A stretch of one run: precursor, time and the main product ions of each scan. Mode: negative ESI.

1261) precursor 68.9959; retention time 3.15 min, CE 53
57.5016:80%,
57.8866:86%,
59.0033:100%

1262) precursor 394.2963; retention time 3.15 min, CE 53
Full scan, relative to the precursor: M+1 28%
57.3446:89%,
68.3148:69%,
135.2804:85%,
153.5080:81%,
251.4242:100%,
298.5842:94%

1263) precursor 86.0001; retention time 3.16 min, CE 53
56.9163:8%,
56.9951:7%,
59.0480:8%,
59.0508:8%,
60.0260:6%,
61.0555:8%,
65.0111:7%,
65.9058:7%,
70.0238:7%,
73.1018:7%,
73.9912:7%,
77.9147:9%,
79.0129:8%,
86.0003:100%

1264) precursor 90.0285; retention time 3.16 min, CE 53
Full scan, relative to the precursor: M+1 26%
54.4860:11%,
69.6356:15%,
73.1901:12%,
78.1747:15%,
82.2185:13%,
83.8246:13%,
84.6380:12%,
90.0285:100%

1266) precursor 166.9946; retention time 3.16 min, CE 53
54.9198:21%,
60.9429:20%,
68.9958:100%,
92.4230:25%

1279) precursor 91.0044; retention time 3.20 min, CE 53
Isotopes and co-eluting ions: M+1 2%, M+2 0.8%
58.4525:83%,
80.1551:100%

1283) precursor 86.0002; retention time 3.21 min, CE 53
51.9752:83%,
59.7021:76%,
74.4600:90%,
76.3025:100%

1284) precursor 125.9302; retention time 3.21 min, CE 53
88.9860:32%,
91.9938:98%,
96.9023:32%,
125.9304:100%

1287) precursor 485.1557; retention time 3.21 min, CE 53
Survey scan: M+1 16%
61.9708:9%,
79.9577:100%,
91.9921:11%,
95.9531:12%,
96.9612:37%,
110.9773:77%,
157.8898:10%

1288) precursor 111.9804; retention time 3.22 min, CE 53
58.9398:15%,
79.9579:100%,
80.9573:63%,
111.9813:50%

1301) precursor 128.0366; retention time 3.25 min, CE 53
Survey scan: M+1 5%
50.3599:10%,
51.1913:9%,
52.1268:9%,
60.1864:10%,
67.5257:10%,
69.6582:11%,
76.0016:10%,
86.7120:14%,
111.5520:11%,
128.0367:100%

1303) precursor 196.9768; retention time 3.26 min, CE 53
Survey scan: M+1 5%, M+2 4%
59.0138:68%,
60.0172:54%,
79.9577:41%,
80.9656:100%,
91.9934:21%,
93.0606:15%,
96.9611:89%,
100.0134:30%,
125.0237:16%,
138.8520:17%,
164.0993:15%,
179.9702:50%,
193.0373:15%

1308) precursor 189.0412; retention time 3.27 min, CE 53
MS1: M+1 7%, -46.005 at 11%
91.9893:100%,
91.9941:66%,
121.8816:65%,
122.0713:63%,
125.8846:60%,
139.9925:59%

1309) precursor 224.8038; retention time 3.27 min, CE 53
62.8965:5%,
82.9618:9%,
91.9934:25%,
126.9065:100%,
224.8035:32%

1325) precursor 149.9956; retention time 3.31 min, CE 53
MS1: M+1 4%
72.8962:21%,
91.9920:24%,
106.0058:36%,
134.9563:22%,
149.9960:100%

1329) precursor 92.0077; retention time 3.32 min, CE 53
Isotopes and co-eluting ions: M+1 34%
51.2790:82%,
69.4042:100%

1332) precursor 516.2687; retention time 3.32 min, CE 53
79.9577:36%,
80.9570:3%,
80.9655:5%,
81.9536:80%,
82.9614:9%,
83.9531:4%,
83.9578:10%,
83.9658:2%,
91.9921:9%,
96.9611:4%,
108.9780:6%,
126.0044:5%,
484.5099:2%,
516.2738:100%

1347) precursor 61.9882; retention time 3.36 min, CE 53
61.9884:100%

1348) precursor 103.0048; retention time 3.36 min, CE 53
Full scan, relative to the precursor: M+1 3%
59.0138:100%,
61.9883:3%,
88.0623:2%,
103.0048:8%

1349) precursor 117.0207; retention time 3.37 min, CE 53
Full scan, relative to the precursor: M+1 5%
51.9587:2%,
73.0297:100%,
91.9895:10%,
99.0099:10%,
117.0209:26%

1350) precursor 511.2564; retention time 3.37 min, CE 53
79.9578:100%,
80.9656:12%,
91.9911:4%,
104.9782:1%,
106.9821:11%,
124.0085:4%,
173.1758:1%,
183.8927:1%,
270.2323:1%,
368.1744:1%,
511.2547:70%

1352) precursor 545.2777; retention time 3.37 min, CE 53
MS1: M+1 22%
50.9592:2%,
79.9577:49%,
80.9659:6%,
91.9925:4%,
95.9530:3%,
96.9611:100%,
244.0844:2%,
545.2776:52%

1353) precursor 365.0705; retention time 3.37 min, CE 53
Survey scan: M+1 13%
59.0301:9%,
79.9578:77%,
91.9902:24%,
106.0438:11%,
121.0311:47%,
149.0622:12%,
160.0541:20%,
230.0234:9%,
241.1239:100%,
267.1031:33%,
285.1141:18%,
365.0710:38%

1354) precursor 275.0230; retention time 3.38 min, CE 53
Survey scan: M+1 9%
54.9414:19%,
59.0138:73%,
72.8745:17%,
79.9579:100%,
80.9655:20%,
91.9921:51%,
108.0230:44%,
121.0307:25%,
135.0464:67%,
152.9823:22%,
275.0219:46%

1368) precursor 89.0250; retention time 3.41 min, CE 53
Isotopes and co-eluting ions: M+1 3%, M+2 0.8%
71.0105:1%,
71.0140:3%,
87.0093:2%,
89.0251:100%

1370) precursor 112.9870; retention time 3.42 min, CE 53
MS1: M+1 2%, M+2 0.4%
68.9959:100%,
91.9914:2%,
112.9871:4%

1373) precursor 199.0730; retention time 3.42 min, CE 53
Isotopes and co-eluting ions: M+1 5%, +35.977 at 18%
82.0303:74%,
91.9912:89%,
121.0068:67%,
151.9443:54%,
155.0840:65%,
199.0743:100%

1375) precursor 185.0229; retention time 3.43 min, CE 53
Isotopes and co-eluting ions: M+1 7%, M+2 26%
52.3847:37%,
53.9870:33%,
61.2432:35%,
67.4338:36%,
68.9959:100%,
88.8783:43%,
100.4012:38%,
154.6998:40%

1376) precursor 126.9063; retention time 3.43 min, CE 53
70.9104:3%,
82.9465:35%,
91.9903:5%,
108.9804:4%,
126.9065:100%

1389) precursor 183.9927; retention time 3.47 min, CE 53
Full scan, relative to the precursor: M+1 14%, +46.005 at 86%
68.9958:100%,
69.9992:53%,
75.8985:3%,
91.9904:7%,
112.9874:11%,
113.9902:20%

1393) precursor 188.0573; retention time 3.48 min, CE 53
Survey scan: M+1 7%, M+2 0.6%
58.0297:29%,
59.0138:67%,
91.9906:47%,
102.0574:50%,
103.0609:59%,
129.0207:56%,
129.0399:100%,
145.0717:37%

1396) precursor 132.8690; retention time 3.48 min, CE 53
68.9958:100%,
71.9394:11%,
91.9914:18%,
112.9865:12%,
122.8725:11%,
132.8693:76%

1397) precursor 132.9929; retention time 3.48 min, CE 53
68.9959:100%,
91.9898:19%,
100.1060:13%,
100.8943:14%,
111.1021:13%

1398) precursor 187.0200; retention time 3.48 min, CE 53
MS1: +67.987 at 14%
50.5914:48%,
54.3881:62%,
70.5913:58%,
72.8703:59%,
73.3460:51%,
73.5527:57%,
74.4218:54%,
75.9180:53%,
91.9903:100%,
126.6352:57%,
135.7348:65%,
139.6519:66%,
149.9583:66%,
172.5053:63%

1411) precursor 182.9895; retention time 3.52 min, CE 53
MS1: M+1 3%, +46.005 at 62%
68.9959:100%,
112.9871:26%

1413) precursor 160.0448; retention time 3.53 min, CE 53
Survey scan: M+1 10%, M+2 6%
54.2321:79%,
103.2927:87%,
113.3136:96%,
136.1474:100%

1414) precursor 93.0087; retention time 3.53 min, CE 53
64.0065:38%,
65.0146:97%,
93.0104:100%

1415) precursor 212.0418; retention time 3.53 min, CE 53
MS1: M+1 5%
51.7910:3%,
61.9884:100%,
123.7687:3%,
172.5489:4%,
181.7968:3%

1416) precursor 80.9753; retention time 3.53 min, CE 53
68.2739:92%,
71.8748:100%

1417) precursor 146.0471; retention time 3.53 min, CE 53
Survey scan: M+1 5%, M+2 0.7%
58.0460:47%,
58.9736:45%,
66.9505:60%,
75.0286:100%,
76.9738:49%,
91.9929:100%,
100.8616:59%,
117.0409:58%,
121.9900:54%

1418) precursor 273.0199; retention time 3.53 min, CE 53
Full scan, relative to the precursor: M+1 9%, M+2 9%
68.9959:100%,
82.9894:14%,
89.0250:28%,
91.9899:50%,
112.9869:16%

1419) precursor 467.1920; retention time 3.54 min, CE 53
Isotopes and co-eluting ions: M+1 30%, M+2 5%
59.0140:37%,
91.9886:43%,
91.9935:70%,
112.9507:31%,
122.0391:68%,
147.8253:33%,
305.7487:37%,
421.8017:37%,
467.1960:100%

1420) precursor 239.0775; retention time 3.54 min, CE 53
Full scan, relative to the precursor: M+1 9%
78.0641:17%,
89.0251:100%,
91.9928:40%,
97.0317:20%,
125.1478:17%,
146.1650:18%

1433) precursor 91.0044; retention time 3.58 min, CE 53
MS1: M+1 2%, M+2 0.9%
50.6450:98%,
55.9260:79%,
66.5836:100%

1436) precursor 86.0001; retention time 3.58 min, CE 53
59.7300:7%,
60.0687:5%,
86.0003:100%

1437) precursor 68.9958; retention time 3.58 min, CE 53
56.8344:100%

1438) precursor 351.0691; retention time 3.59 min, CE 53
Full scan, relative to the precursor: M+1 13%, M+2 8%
56.9715:48%,
91.9916:87%,
128.0369:100%,
276.0273:67%,
351.0715:86%

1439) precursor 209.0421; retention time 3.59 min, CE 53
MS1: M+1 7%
59.2168:3%,
61.9883:100%,
75.8434:3%,
130.7435:3%

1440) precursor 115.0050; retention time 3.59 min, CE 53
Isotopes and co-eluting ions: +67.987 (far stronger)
51.3837:22%,
68.9957:29%,
69.8146:22%,
80.7763:26%,
85.5726:28%,
91.9889:100%

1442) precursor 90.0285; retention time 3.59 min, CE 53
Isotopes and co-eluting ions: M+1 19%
59.8740:19%,
64.1425:19%,
74.8194:17%,
90.0287:100%

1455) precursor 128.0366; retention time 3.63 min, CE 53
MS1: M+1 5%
53.1465:13%,
53.5879:13%,
59.3474:13%,
80.3254:16%,
88.1477:15%,
89.9875:14%,
91.9897:58%,
128.0364:100%

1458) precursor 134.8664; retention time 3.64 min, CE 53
61.9439:6%,
65.0146:11%,
89.0252:23%,
91.9908:15%,
92.0262:14%,
134.8669:100%

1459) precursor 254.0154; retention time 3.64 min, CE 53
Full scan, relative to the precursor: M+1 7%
61.9883:100%,
91.9896:6%,
109.9770:5%,
142.9017:5%

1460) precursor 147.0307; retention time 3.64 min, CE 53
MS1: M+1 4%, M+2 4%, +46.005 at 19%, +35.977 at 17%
65.5788:43%,
67.7695:38%,
83.2036:39%,
85.0301:100%,
91.9930:53%,
130.0504:42%

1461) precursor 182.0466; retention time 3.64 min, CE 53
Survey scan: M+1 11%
52.0685:39%,
61.9884:41%,
91.9897:80%,
108.0465:100%,
138.0570:82%

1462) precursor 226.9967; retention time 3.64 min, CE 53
64.0069:27%,
91.9884:100%,
91.9946:74%,
176.0697:35%

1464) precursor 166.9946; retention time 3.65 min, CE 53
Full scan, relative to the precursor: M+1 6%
68.9959:100%,
91.9923:42%,
94.9642:37%,
152.9375:37%

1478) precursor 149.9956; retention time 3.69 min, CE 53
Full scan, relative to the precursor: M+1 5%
57.4685:28%,
59.1569:32%,
96.4984:38%,
96.9734:40%,
106.0058:50%,
149.9959:100%

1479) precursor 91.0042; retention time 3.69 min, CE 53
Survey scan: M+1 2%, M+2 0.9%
54.0243:77%,
69.0431:69%,
78.9550:100%,
79.9722:74%

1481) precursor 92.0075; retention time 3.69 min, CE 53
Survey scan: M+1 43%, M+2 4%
67.3428:78%,
74.2213:92%,
76.3565:100%,
80.8325:95%

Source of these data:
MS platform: Thermo Q Exactive Orbitrap
Preparation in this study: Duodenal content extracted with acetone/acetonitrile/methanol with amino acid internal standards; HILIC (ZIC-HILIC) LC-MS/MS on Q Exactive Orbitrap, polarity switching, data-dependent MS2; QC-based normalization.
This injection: run type: pooled QC; treatment group: Quality Control; material: Duodenum; sample source: Quality Control; chromatography: HILIC; Merck SeQuant ZIC-HILIC (150 x 2.1 mm, 5 µm)
Data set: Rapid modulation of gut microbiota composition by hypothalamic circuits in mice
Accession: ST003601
